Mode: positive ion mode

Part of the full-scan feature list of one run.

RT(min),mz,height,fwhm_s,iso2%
21.62,348.164,5.1e4,8,-
21.95,235.180,3.0e5,64,-
21.98,540.946,4.3e4,65,-
22.10,469.353,5.4e4,144,-
22.17,540.946,4.4e4,10,-
22.21,266.232,4.5e4,47,-
22.55,235.180,3.1e5,28,-
22.55,376.029,7.4e4,297,-
22.59,540.946,4.3e4,51,-
22.66,310.068,7.1e4,9,-
22.70,496.131,2.6e5,11,11
22.70,469.121,6.2e4,8,-
22.94,306.097,2.4e5,12,-
22.97,323.123,3.1e5,12,-
22.97,628.213,9.9e4,10,-
22.97,323.121,7.4e4,10,-
22.97,914.371,6.0e4,14,-
22.97,306.095,5.5e4,10,-
22.97,323.117,4.7e4,12,-
23.09,236.184,6.4e4,118,-
23.31,531.170,6.9e5,10,-
23.31,772.266,3.3e5,7,12
23.31,772.228,5.6e4,7,-
23.31,772.250,4.7e4,7,-
23.31,378.039,4.0e4,268,-
23.34,380.032,1.4e5,714,-
23.42,336.107,1.7e5,10,-
23.42,353.134,1.5e5,10,-
23.42,944.381,4.1e4,12,-
23.42,688.234,3.8e4,8,-
23.45,526.142,4.4e4,6,-
23.48,353.135,6.0e4,8,-
23.55,266.232,4.4e4,58,-
23.55,469.353,4.4e4,15,-
23.63,475.180,6.0e4,9,-
23.63,742.255,5.1e4,11,-
23.63,492.207,3.8e4,9,-
23.70,469.353,4.9e4,47,-
23.74,235.180,3.2e5,57,-
23.86,235.180,3.1e5,14,-
23.86,266.232,4.7e4,74,-
23.93,540.946,5.5e4,73,-
24.12,236.184,6.6e4,50,-
24.38,376.029,7.4e4,80,-
24.54,498.169,1.0e5,9,-
24.68,459.222,4.5e4,14,-
24.80,498.169,1.0e5,9,-
24.87,469.353,5.5e4,56,-
25.21,737.228,5.8e5,11,9
25.21,978.322,2.2e5,11,17
25.21,737.194,9.2e4,11,-
25.38,266.232,4.3e4,42,-
25.43,619.275,1.5e5,9,-
25.54,469.353,5.5e4,66,-
25.57,235.180,3.3e5,115,-
25.57,707.217,1.2e5,12,-
25.57,948.313,5.4e4,12,-
25.73,737.228,4.7e4,20,-
25.80,266.232,4.5e4,27,-
26.06,236.184,7.5e4,71,-
26.34,266.232,4.6e4,36,-
26.45,235.180,3.4e5,33,-
26.57,540.946,5.9e4,141,-
26.67,378.039,4.5e4,169,-
26.72,737.228,8.4e4,11,-
26.86,379.038,7.1e4,378,-
26.86,810.899,5.1e4,189,-
26.86,266.232,4.4e4,47,-
27.41,235.180,3.4e5,9,-
27.58,266.232,5.2e4,216,-
27.92,469.353,6.0e4,139,-
27.96,236.184,5.4e4,14,-
28.65,235.180,3.5e5,49,-
28.87,236.184,7.1e4,27,-
28.94,469.353,6.4e4,82,-
29.03,235.180,3.6e5,18,-
29.14,378.039,4.1e4,152,-
29.40,236.184,7.7e4,23,-
29.82,235.180,3.6e5,48,-
30.04,235.180,3.7e5,14,-
30.27,540.946,7.4e4,164,-
30.42,379.038,7.4e4,219,-
30.46,380.032,1.5e5,481,-
30.84,235.180,3.9e5,69,-
31.24,236.184,8.1e4,15,-
31.31,540.946,8.0e4,68,-
31.31,811.919,4.1e4,912,-
31.35,235.180,4.0e5,29,-
31.38,376.042,4.4e4,714,-
32.05,235.180,3.9e5,25,-
32.05,378.026,7.3e4,865,-
32.22,235.180,3.8e5,12,-
32.43,469.353,6.5e4,140,-
32.43,266.232,4.7e4,61,-
32.81,266.232,4.3e4,40,-
32.85,540.946,8.3e4,106,-
33.02,235.180,3.8e5,42,-
33.37,380.032,1.4e5,8,-
33.40,236.184,7.4e4,10,-
33.44,316.284,6.1e4,8,-
